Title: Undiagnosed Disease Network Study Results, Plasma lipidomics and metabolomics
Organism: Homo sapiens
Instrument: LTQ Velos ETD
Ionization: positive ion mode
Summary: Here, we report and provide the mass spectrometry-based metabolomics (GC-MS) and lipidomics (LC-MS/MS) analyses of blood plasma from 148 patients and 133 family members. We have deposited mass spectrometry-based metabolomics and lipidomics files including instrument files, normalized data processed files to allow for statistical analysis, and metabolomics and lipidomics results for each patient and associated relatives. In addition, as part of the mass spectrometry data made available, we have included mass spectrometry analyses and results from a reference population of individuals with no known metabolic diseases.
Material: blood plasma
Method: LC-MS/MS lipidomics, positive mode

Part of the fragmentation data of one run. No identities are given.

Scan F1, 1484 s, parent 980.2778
281.052	100
355.071	95
221.085	92
341.018	91
359.029	82
149.045	76
299.062	75
225.043	58
415.037	48
239.096	33
285.010	31
429.089	27
344.977	16
147.066	16
400.985	15
207.033	13
266.999	13
167.056	12

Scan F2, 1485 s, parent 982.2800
221.085	100
149.045	97
341.018	89
281.052	85
355.071	80
359.029	66
225.043	59
299.062	56
360.029	42
239.096	34
415.036	32
357.069	31
342.018	30
285.010	30
361.028	29
343.016	28
356.072	26
282.053	25

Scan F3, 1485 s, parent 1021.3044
961.600	100
993.170	86
720.089	66
977.900	66
903.467	62
946.987	61
960.754	58
1004.006	58
663.687	50
884.141	47
682.241	40
309.203	35
960.011	35
1002.988	34
958.778	34
716.553	34
737.474	33
839.065	33

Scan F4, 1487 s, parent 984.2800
505.129	100
431.118	94
281.092	58
429.133	51
357.088	48
283.191	48
507.166	47
430.118	46
506.161	45
432.263	42
504.215	38
282.057	38
355.052	32
433.196	31
503.141	29
343.077	29
967.474	23
341.079	23

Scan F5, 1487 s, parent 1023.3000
963.924	100
826.808	58
602.506	48
1005.628	41
584.925	41
792.571	38
949.426	37
561.588	35
865.953	34
950.026	34
353.367	30
1006.379	30
985.799	28
975.676	26
718.734	25
664.695	25
685.811	23
473.342	22

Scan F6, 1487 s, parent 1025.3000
1007.932	100
1007.211	91
965.413	60
803.269	38
967.410	32
863.233	32
219.130	31
991.681	29
994.699	29
669.148	29
837.760	27
952.663	27
936.938	25
1011.910	23
938.162	22
990.735	21
752.430	21
367.279	20

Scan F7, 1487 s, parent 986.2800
149.045	100
357.067	95
221.085	87
283.049	82
343.016	75
361.026	66
281.051	65
223.082	65
151.042	64
299.062	55
301.061	53
264.268	52
225.044	52
362.028	45
282.050	45
345.014	44
300.063	44
359.061	38

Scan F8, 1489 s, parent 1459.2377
1353.144	100
1425.456	88
1249.375	83
1175.206	75
1147.199	74
1400.091	73
739.606	58
1235.240	52
1335.888	42
1283.067	42
1242.250	39
1012.302	36
1441.749	36
1115.294	36
1351.372	34
1298.135	34
1416.835	32
1427.402	32

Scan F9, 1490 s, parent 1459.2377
1336.265	100
1410.376	47
1352.341	46
1424.226	35
1335.181	24
1322.113	22
1248.307	21
1351.610	15
1262.367	14
1442.431	14
1426.386	14
1370.932	13
1441.822	12
1409.327	12
1247.585	10
1350.199	9
1423.307	8
1234.236	6

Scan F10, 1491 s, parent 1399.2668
1277.243	100
1293.229	43
1276.311	30
1292.545	22
1351.266	21
1189.098	17
1365.188	17
1263.068	17
1367.214	11
1350.489	8
1364.465	5
1175.256	5
1174.337	5
1383.195	4
1382.404	4
1275.142	4
1203.165	4
1312.087	3

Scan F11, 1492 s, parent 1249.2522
1217.233	100
1129.170	33
1216.604	30
1233.238	30
1143.151	10
1232.443	10
1041.179	8
1055.173	8
1128.319	7
1162.164	4
1201.438	4
1215.466	3
967.134	3
1217.951	2
1054.255	2

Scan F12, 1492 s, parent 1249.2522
1216.133	100
1232.047	30
1128.225	30
1142.134	8
1127.238	7
1040.062	6
1054.193	6
1214.801	5
1160.999	4
1200.201	4

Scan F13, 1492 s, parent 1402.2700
1279.262	100
1295.233	40
1278.379	38
1353.156	28
1367.365	23
1294.396	18
1191.194	17
1265.247	14
1277.135	11
1366.498	9
1369.287	8
1190.297	8
1385.298	7
1177.118	7
1264.430	6
1293.098	6
1103.205	5
1368.449	4

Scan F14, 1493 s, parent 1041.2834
355.071	100
221.085	96
149.045	79
299.062	72
281.051	67
225.044	52
341.019	51
359.029	50
356.071	43
285.010	39
357.068	35
239.096	31
415.036	29
282.052	25
300.063	24
207.033	20
360.029	20
301.060	19

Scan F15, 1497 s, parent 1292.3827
445.174	100
429.187	90
355.192	89
446.131	69
371.137	66
356.094	60
341.071	51
372.168	50
430.126	42
519.149	30
1275.223	27
359.069	23
281.038	23
1276.197	23
1189.327	22
503.239	21
1205.203	19
267.161	18

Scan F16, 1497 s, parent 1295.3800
658.703	100
659.601	64
1206.846	41
371.148	23
355.108	21
445.070	21
446.109	19
1277.362	17
430.078	16
429.000	15
356.157	15
447.135	14
373.934	11
1132.969	10
373.046	9
372.106	8
1278.342	8
520.098	7

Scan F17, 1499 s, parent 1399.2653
1276.128	100
1292.207	29
1275.012	14
1188.236	14
1291.505	12
1364.289	12
1350.204	12
1262.196	9
1363.642	9
1187.374	7
1311.004	5
1290.216	5
1100.216	4
1380.668	4
1366.242	3
1276.802	3
1381.573	3
1173.391	3

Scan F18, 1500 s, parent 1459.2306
1371.908	100
1442.635	91
1402.024	46
1395.901	38
983.038	29
1369.886	26
1351.459	23
1431.267	22
856.973	22
1400.377	22
1298.186	20
1423.971	20
1314.819	18
1146.016	18
1411.384	17
1282.208	16
1416.558	16
1087.773	15

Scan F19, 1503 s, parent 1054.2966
355.071	100
221.085	95
281.052	85
149.045	77
299.062	69
225.043	58
341.018	54
359.029	48
356.072	44
285.010	40
239.095	34
415.037	32
342.018	27
282.052	27
360.029	24
300.063	23
222.085	22
416.037	19

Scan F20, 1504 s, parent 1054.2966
355.070	100
221.085	83
281.051	75
341.018	60
149.045	59
299.062	56
359.029	55
225.044	47
285.010	38
415.037	35
239.095	27
400.985	18
344.978	18
267.001	16
429.089	13
147.066	12
207.032	10
295.103	7

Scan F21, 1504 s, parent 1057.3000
221.085	100
149.045	95
355.070	81
281.051	68
299.062	66
356.071	61
225.043	58
357.068	48
341.018	47
359.029	45
282.052	45
285.010	41
300.063	37
239.095	34
222.085	31
342.018	29
360.029	29
283.049	28

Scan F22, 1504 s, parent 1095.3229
1078.220	100
1010.849	86
1037.714	49
1083.747	46
783.221	42
1009.096	36
1076.017	32
1087.631	29
995.978	29
434.349	27
678.683	26
1052.023	25
1042.779	23
1080.181	23
395.270	22
570.434	22
652.323	21
1072.614	21

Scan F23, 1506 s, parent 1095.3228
1076.951	100
814.853	86
1075.888	75
1010.069	74
795.916	68
737.535	61
844.326	60
1058.769	57
1078.377	54
1036.161	45
803.632	44
772.392	43
983.461	40
1024.266	39
1054.850	35
697.460	32
1049.454	32
849.566	30

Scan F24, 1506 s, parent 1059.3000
149.045	100
221.085	86
357.068	75
281.052	58
225.043	51
283.049	51
299.062	50
355.071	49
356.071	48
301.059	41
223.081	41
282.052	38
222.085	37
361.027	36
343.016	35
358.068	34
300.062	30
239.095	27

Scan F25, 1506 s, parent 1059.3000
357.087	100
356.083	73
355.054	68
358.073	54
431.104	49
505.143	42
1042.209	41
506.141	41
281.144	37
432.088	35
283.038	34
430.106	31
429.082	30
282.058	25
504.185	24
359.068	24
507.103	22
343.037	16

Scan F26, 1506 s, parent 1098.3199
1013.785	100
937.128	65
1080.273	63
1066.455	62
1051.812	56
1062.944	49
435.446	45
998.882	43
1081.049	41
1075.988	34
1071.466	29
771.473	23
904.540	21
980.861	20
682.705	20
429.116	19
734.728	19
1090.609	18

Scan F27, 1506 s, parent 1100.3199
1081.316	100
429.190	73
355.141	67
341.114	50
503.032	42
1082.349	36
1012.014	34
1040.965	33
281.274	30
415.224	30
1075.129	25
267.026	22
1039.913	21
1083.550	20
327.185	18
1011.140	15
1042.534	14
489.215	14

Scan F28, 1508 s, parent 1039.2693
1021.063	100
1021.898	64
979.842	58
978.728	29
1003.814	25
951.107	24
954.108	24
1022.864	22
981.967	19
853.736	16
876.916	15
903.499	14
1009.208	14
996.826	14
994.904	13
954.815	13
1025.642	12
712.474	11

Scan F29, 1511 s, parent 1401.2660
1278.215	100
1294.375	80
1366.364	61
1293.493	46
1277.319	37
1313.080	31
1292.414	20
1365.520	19
1204.291	16
1352.266	16
1314.171	14
1190.251	12
1341.322	11
1291.512	11
1386.869	10
1383.542	9
1311.997	7
1102.470	7

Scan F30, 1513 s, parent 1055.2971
355.071	100
221.085	96
299.062	72
149.045	72
281.052	66
341.018	55
356.071	47
225.043	45
359.029	43
285.010	32
342.019	30
239.094	29
282.052	27
300.063	23
415.038	22
416.036	17
222.085	17
360.030	15
